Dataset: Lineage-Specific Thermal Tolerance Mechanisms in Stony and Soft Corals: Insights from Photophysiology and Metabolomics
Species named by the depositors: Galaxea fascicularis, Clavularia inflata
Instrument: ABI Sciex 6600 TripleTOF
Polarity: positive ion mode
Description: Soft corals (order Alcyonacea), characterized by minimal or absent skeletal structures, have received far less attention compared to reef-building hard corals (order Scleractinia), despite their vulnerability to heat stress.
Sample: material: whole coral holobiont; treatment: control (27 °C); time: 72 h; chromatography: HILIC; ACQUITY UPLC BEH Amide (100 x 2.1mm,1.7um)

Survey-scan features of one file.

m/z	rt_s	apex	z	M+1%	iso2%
748.267	28	4.0e6	-	-	-
1086.415	28	3.6e6	-	-	-
737.251	28	3.6e6	-	-	-
86.256	28	3.6e6	-	-	-
739.355	28	3.2e6	-	-	-
536.275	28	2.8e6	-	-	-
698.228	28	2.5e6	-	-	-
450.150	28	2.0e6	-	-	-
596.257	29	1.6e7	-	-	-
626.220	29	1.5e7	-	-	-
573.181	29	8.9e6	-	-	-
721.303	29	8.0e6	1	38	-
544.177	29	7.7e6	-	-	-
798.281	29	4.2e6	-	-	-
1033.387	29	3.8e6	1	54	-
706.257	29	3.7e6	-	-	-
815.310	29	3.4e6	-	-	-
746.291	29	2.8e6	-	-	-
455.254	29	1.9e6	-	-	-
862.298	29	1.4e6	-	-	-
426.151	29	1.2e7	-	-	-
505.157	29	8.5e6	-	-	-
552.230	29	4.5e6	-	-	-
844.284	29	4.3e6	-	-	-
601.214	31	1.4e7	-	-	-
573.216	31	8.8e6	-	-	-
820.324	31	8.6e6	-	-	-
605.244	31	7.6e6	-	-	-
653.261	31	5.0e6	-	-	-
892.339	31	3.2e6	-	-	-
74.140	31	2.4e6	-	-	-
143.081	31	1.6e7	-	-	-
447.196	31	1.6e7	-	-	-
671.353	31	1.6e7	-	-	-
432.140	31	1.3e7	-	-	-
634.243	31	1.2e7	-	-	-
767.294	31	9.6e6	-	-	-
430.124	31	8.9e6	-	-	-
490.181	31	8.7e6	-	-	-
729.359	31	8.6e6	-	-	-
571.201	31	8.5e6	-	-	-
535.280	31	6.5e6	-	-	-
744.374	31	4.9e6	-	-	-
485.300	31	4.8e6	-	-	-
626.343	31	4.3e6	-	-	-
448.135	31	3.2e6	-	-	-
676.332	32	1.3e7	-	-	-
592.190	32	1.2e7	-	-	-
709.293	32	1.2e7	-	-	-
501.296	32	1.0e7	-	-	-
560.322	32	1.0e7	-	-	-
464.167	32	9.6e6	-	-	-
358.103	32	7.4e6	-	-	-
586.224	32	7.1e6	-	-	-
466.182	32	6.3e6	-	-	-
463.153	32	4.3e6	-	-	-
553.291	32	4.0e6	-	-	-
376.150	32	2.8e6	-	-	-
245.056	33	1.5e7	-	-	-
334.237	33	1.5e7	-	-	-
604.311	33	1.4e7	-	-	-
572.207	33	1.3e7	-	-	-
278.085	33	7.9e6	-	-	-
495.197	33	7.6e6	-	-	-
293.077	33	7.6e6	-	-	-
310.092	33	5.8e6	-	-	-
330.108	33	5.2e6	-	-	-
338.123	33	4.5e6	-	-	-
187.014	33	1.5e7	-	-	-
759.369	33	1.5e7	-	-	-
198.076	33	1.3e7	-	-	-
385.149	33	9.6e6	-	-	-
239.103	33	8.7e6	-	-	-
630.339	33	5.2e6	-	-	-
574.300	34	1.5e7	-	-	-
410.232	34	1.4e7	1	31	-
536.226	34	1.3e7	-	-	-
542.274	34	1.2e7	-	-	-
505.291	34	1.1e7	-	-	-
641.240	34	1.0e7	-	-	-
510.248	34	1.0e7	-	-	-
626.255	34	8.7e6	-	-	-
685.333	34	8.5e6	-	-	-
642.249	34	8.3e6	-	-	-
674.364	34	8.2e6	-	-	-
524.264	34	6.6e6	-	-	-
544.290	34	6.1e6	-	-	-
453.149	34	5.9e6	-	-	-
558.193	34	4.5e6	-	-	-
184.060	35	1.4e7	-	-	-
279.174	35	1.4e7	-	-	-
213.076	35	1.4e7	-	-	-
514.167	35	1.3e7	-	-	-
514.291	35	1.3e7	-	-	-
251.179	35	1.3e7	-	-	-
428.243	35	1.2e7	-	-	-
396.289	35	1.1e7	-	-	-
482.177	35	1.0e7	-	-	-
273.097	35	9.9e6	-	-	-
171.065	35	9.2e6	-	-	-
350.232	35	7.7e6	-	-	-
225.164	35	7.0e6	-	-	-
579.306	35	6.7e6	-	-	-
468.161	35	6.7e6	-	-	-
159.117	35	6.3e6	-	-	-
360.253	35	6.0e6	-	-	-
169.101	35	5.9e6	-	-	-
517.290	35	5.6e6	-	-	-
171.117	35	5.2e6	-	-	-
343.238	35	5.1e6	-	-	-
183.117	35	5.1e6	-	-	-
471.161	35	4.9e6	-	-	-
524.187	35	4.8e6	-	-	-
480.162	35	4.5e6	-	-	-
185.132	35	4.5e6	-	-	-
199.060	35	1.3e7	-	-	-
152.034	35	1.0e7	-	-	-
185.044	35	7.2e6	-	-	-
198.040	35	6.6e6	-	-	-
299.124	35	6.3e6	-	-	-
216.087	35	6.0e6	-	-	-
142.050	35	6.0e6	-	-	-
619.226	35	4.9e6	-	-	-
667.323	35	3.6e6	-	-	-
612.240	36	8.7e6	-	-	-
326.122	36	8.6e6	-	-	-
86.024	36	7.9e6	-	-	-
281.113	36	7.8e6	-	-	-
549.249	36	6.1e6	-	-	-
269.226	36	5.8e6	-	-	-
448.171	37	1.4e7	-	-	-
598.225	37	1.4e7	-	-	-
765.282	37	1.3e7	-	-	-
649.235	37	1.2e7	-	-	-
644.229	37	1.1e7	-	-	-
525.220	37	1.1e7	-	-	-
119.086	37	1.0e7	-	-	-
451.342	37	9.1e6	-	-	-
478.219	37	8.5e6	-	-	-
460.229	37	1.4e7	-	-	-
251.066	37	1.4e7	-	-	-
434.156	37	1.3e7	-	-	-
166.013	37	1.3e7	-	-	-
387.180	37	1.3e7	-	-	-
377.134	37	1.2e7	-	-	-
464.203	37	1.2e7	-	-	-
396.140	37	1.1e7	-	-	-
219.076	37	8.1e6	-	-	-
217.024	37	7.3e6	-	-	-
321.108	37	7.2e6	-	-	-
275.102	37	6.3e6	-	-	-
105.070	37	6.1e6	-	-	-
402.129	37	6.1e6	-	-	-
321.144	37	5.4e6	-	-	-
390.129	37	3.7e6	-	-	-
189.029	38	1.4e7	-	-	-
194.045	38	1.3e7	-	-	-
263.066	38	1.3e7	-	-	-
219.040	38	1.3e7	-	-	-
217.061	38	1.2e7	-	-	-
173.034	38	9.6e6	-	-	-
249.087	38	8.7e6	-	-	-
171.019	38	3.7e6	-	-	-
362.269	39	1.5e7	-	-	-
323.088	39	1.5e7	-	-	-
342.118	39	1.4e7	-	-	-
217.123	39	1.3e7	-	-	-
235.071	39	1.2e7	-	-	-
175.050	39	1.1e7	-	-	-
231.040	39	1.1e7	-	-	-
261.087	39	1.0e7	-	-	-
291.061	39	1.0e7	-	-	-
350.134	39	1.0e7	-	-	-
628.234	39	9.6e6	-	-	-
285.108	39	9.5e6	-	-	-
293.077	39	9.4e6	-	-	-
539.235	39	9.2e6	-	-	-
364.150	39	8.7e6	-	-	-
205.061	39	8.1e6	-	-	-
203.045	39	7.5e6	-	-	-
205.122	39	7.4e6	-	-	-
262.217	39	7.0e6	-	-	-
263.103	39	6.8e6	-	-	-
387.140	39	6.7e6	-	-	-
201.164	39	6.5e6	-	-	-
363.228	39	5.3e6	-	-	-
424.317	39	1.4e7	-	-	-
276.108	39	1.4e7	-	-	-
500.361	39	1.3e7	-	-	-
154.050	39	1.2e7	-	-	-
505.341	39	1.2e7	-	-	-
522.374	39	1.2e7	2	76	-
419.165	39	1.2e7	-	-	-
478.348	39	1.1e7	-	-	-
301.216	39	1.1e7	-	-	-
126.055	39	1.0e7	-	-	-
475.342	39	9.8e6	-	-	-
512.188	39	9.6e6	-	-	-
388.172	39	9.1e6	-	-	-
203.179	39	9.1e6	-	-	-
